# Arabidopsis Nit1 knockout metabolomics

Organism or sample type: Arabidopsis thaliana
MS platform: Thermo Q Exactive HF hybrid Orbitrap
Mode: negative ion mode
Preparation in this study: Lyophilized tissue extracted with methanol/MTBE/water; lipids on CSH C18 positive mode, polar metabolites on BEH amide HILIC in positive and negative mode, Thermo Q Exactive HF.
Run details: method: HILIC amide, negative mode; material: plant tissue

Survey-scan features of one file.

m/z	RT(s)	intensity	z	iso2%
85.028	496	2.6e5	-	-
154.998	496	2.5e5	-	-
245.078	497	7.5e5	-	-
245.114	497	6.8e5	-	-
453.102	498	1.6e6	-	-
515.210	498	1.1e6	-	-
607.174	499	4.6e5	-	-
551.183	499	4.4e6	1	5
491.162	499	3.6e6	1	6
521.172	499	1.4e6	1	-
477.148	499	1.2e6	1	-
515.162	499	1.0e6	1	-
101.026	499	6.1e5	-	-
61.986	499	6.1e5	-	-
623.205	499	5.8e5	-	-
431.104	499	4.9e5	1	-
460.167	499	4.4e5	-	-
505.178	499	3.4e5	-	-
415.110	499	3.0e5	-	-
85.279	499	2.6e5	-	-
470.151	499	2.6e5	-	-
377.086	500	4.7e6	1	27
61.987	500	3.4e6	-	-
131.034	500	2.0e6	-	-
187.941	500	1.6e6	-	-
96.778	500	1.4e6	-	-
577.163	500	1.2e6	1	-
281.088	500	1.1e6	1	-
549.168	500	1.1e6	1	-
96.780	500	7.5e5	-	-
85.277	500	5.3e5	-	-
261.073	500	4.5e5	-	-
729.232	500	3.8e5	-	-
271.057	500	3.4e5	-	-
101.028	500	3.2e5	-	-
241.012	500	2.8e5	-	-
583.129	500	2.8e5	-	-
91.003	500	1.5e6	-	-
663.200	500	7.1e5	1	-
311.099	500	4.4e6	-	-
160.061	500	2.3e6	1	-
502.178	500	1.6e6	1	-
533.136	500	1.6e6	1	-
455.102	500	7.9e5	-	-
100.932	500	7.3e5	-	-
653.215	500	4.4e5	-	-
471.076	500	3.7e5	-	-
599.145	500	2.6e5	-	-
524.159	500	2.6e5	-	-
588.155	501	7.5e5	1	-
439.086	501	3.0e5	-	-
192.069	502	9.0e5	-	-
604.130	502	3.2e5	-	-
226.039	502	1.1e6	1	-
359.120	503	3.8e6	1	3
174.040	503	9.3e5	-	-
479.162	503	6.8e5	1	-
538.178	503	6.6e5	1	-
447.136	503	6.4e5	1	-
523.189	503	4.4e5	-	-
349.091	503	4.0e5	-	-
91.002	504	1.8e6	1	-
531.205	504	1.5e6	1	5
503.210	504	8.7e5	1	-
252.084	505	6.1e5	1	-
171.077	505	6.0e5	-	-
274.066	505	5.8e5	1	-
118.050	505	5.5e5	-	-
105.018	505	4.8e5	-	-
257.075	505	3.2e5	-	-
505.142	505	3.2e5	-	-
219.051	505	2.7e5	-	-
101.023	505	7.3e5	1	-
164.038	505	6.9e5	-	-
146.965	506	5.2e5	-	-
112.984	506	4.3e5	-	-
300.057	507	5.6e5	-	-
230.039	507	3.8e5	-	-
213.078	507	3.0e5	-	-
374.094	507	2.8e5	-	-
203.103	507	1.4e6	1	-
319.091	507	6.5e5	-	-
587.160	507	5.2e5	-	-
118.050	507	4.2e5	-	-
247.093	507	4.0e5	-	-
335.062	507	3.1e5	-	-
459.184	507	1.5e6	-	-
487.178	507	1.5e6	-	-
188.056	507	1.3e6	-	-
117.018	507	8.7e5	-	-
190.071	507	8.1e5	-	-
158.045	507	6.3e5	-	-
75.007	507	4.4e5	-	-
457.168	507	3.5e5	-	-
229.083	507	3.5e5	-	-
234.025	507	3.4e5	-	-
211.028	507	2.9e5	-	-
195.033	507	2.6e5	-	-
135.029	508	4.6e6	-	-
242.080	508	2.0e6	-	-
89.023	508	1.9e6	-	-
71.012	508	1.7e6	-	-
150.048	508	1.1e6	-	-
88.987	508	8.2e5	-	-
208.057	508	6.8e5	-	-
204.051	508	5.6e5	-	-
74.023	508	5.1e5	-	-
148.032	508	4.1e5	-	-
61.260	508	1.6e6	-	-
147.219	508	1.4e6	-	-
72.992	508	8.9e5	-	-
61.261	508	8.7e5	-	-
659.269	508	7.4e5	-	-
502.146	508	6.9e5	-	-
173.008	508	6.1e5	-	-
109.040	509	4.0e6	-	-
101.071	509	3.2e6	-	-
125.035	509	2.2e6	-	-
163.060	509	1.5e6	-	-
142.950	509	1.3e6	-	-
213.049	509	7.1e5	-	-
194.049	509	5.9e5	-	-
99.055	509	2.7e5	-	-
146.540	509	2.7e5	-	-
104.034	509	3.8e6	-	-
230.013	509	2.9e6	-	-
97.039	509	3.5e5	-	-
143.604	509	2.6e5	-	-
144.581	509	1.3e6	-	-
145.542	509	1.1e6	-	-
84.044	509	1.0e6	-	-
329.087	509	7.1e5	-	-
116.034	510	3.8e6	-	-
98.024	510	2.2e6	-	-
84.269	510	1.5e6	-	-
84.271	510	7.5e5	-	-
277.104	510	4.9e5	-	-
381.079	510	1.5e6	-	-
190.035	511	4.4e6	1	-
72.008	511	4.0e6	-	-
366.090	511	2.5e6	1	-
187.072	511	2.5e6	-	-
421.098	511	1.5e6	1	-
432.150	511	1.2e6	-	-
232.979	511	7.0e5	-	-
231.062	511	4.2e5	-	-
608.205	511	3.2e5	-	-
232.931	511	5.0e5	-	-
127.050	512	4.5e6	-	-
90.031	512	2.6e5	-	-
158.020	512	2.1e6	-	-
176.043	512	1.9e6	-	-
133.037	512	1.1e6	-	-
291.070	512	1.1e6	-	-
227.023	512	4.1e5	-	-
565.113	512	2.8e5	-	-
105.037	513	3.6e6	-	-
235.046	513	2.5e6	1	-
221.030	513	2.4e6	1	27
341.095	513	1.6e6	-	-
129.018	513	1.5e6	-	-
385.122	513	1.4e6	-	-
238.043	513	1.4e6	-	-
87.775	513	9.9e5	-	-
367.074	513	7.8e5	-	-
103.002	513	7.5e5	-	-
209.030	513	7.1e5	-	-
163.024	513	7.1e5	-	-
234.025	513	6.0e5	-	-
241.047	513	5.9e5	-	-
117.018	513	5.8e5	-	-
319.031	513	5.7e5	-	-
274.973	513	5.3e5	-	-
105.031	513	5.2e5	-	-
271.057	513	5.0e5	-	-
233.030	513	5.0e5	-	-
355.111	513	5.0e5	-	-
87.777	513	4.7e5	-	-
371.106	513	3.9e5	-	-
291.036	513	3.8e5	-	-
353.036	513	3.7e5	-	-
145.013	513	3.1e5	-	-
549.139	513	3.1e5	-	-
273.025	513	2.8e5	-	-
118.997	513	2.7e5	-	-
214.986	513	2.7e5	-	-
373.084	513	1.9e6	1	-
275.041	513	1.8e6	1	-
389.058	513	7.8e5	-	-
301.020	513	5.7e5	-	-
197.989	513	4.4e5	-	-
383.106	513	4.0e5	-	-
225.004	513	3.3e5	-	-
489.169	513	2.9e5	-	-
363.021	513	2.9e5	-	-
471.165	514	3.6e5	-	-
520.165	514	3.1e5	-	-
165.031	514	2.8e5	-	-
370.104	514	2.6e5	-	-
217.083	514	4.3e5	-	-
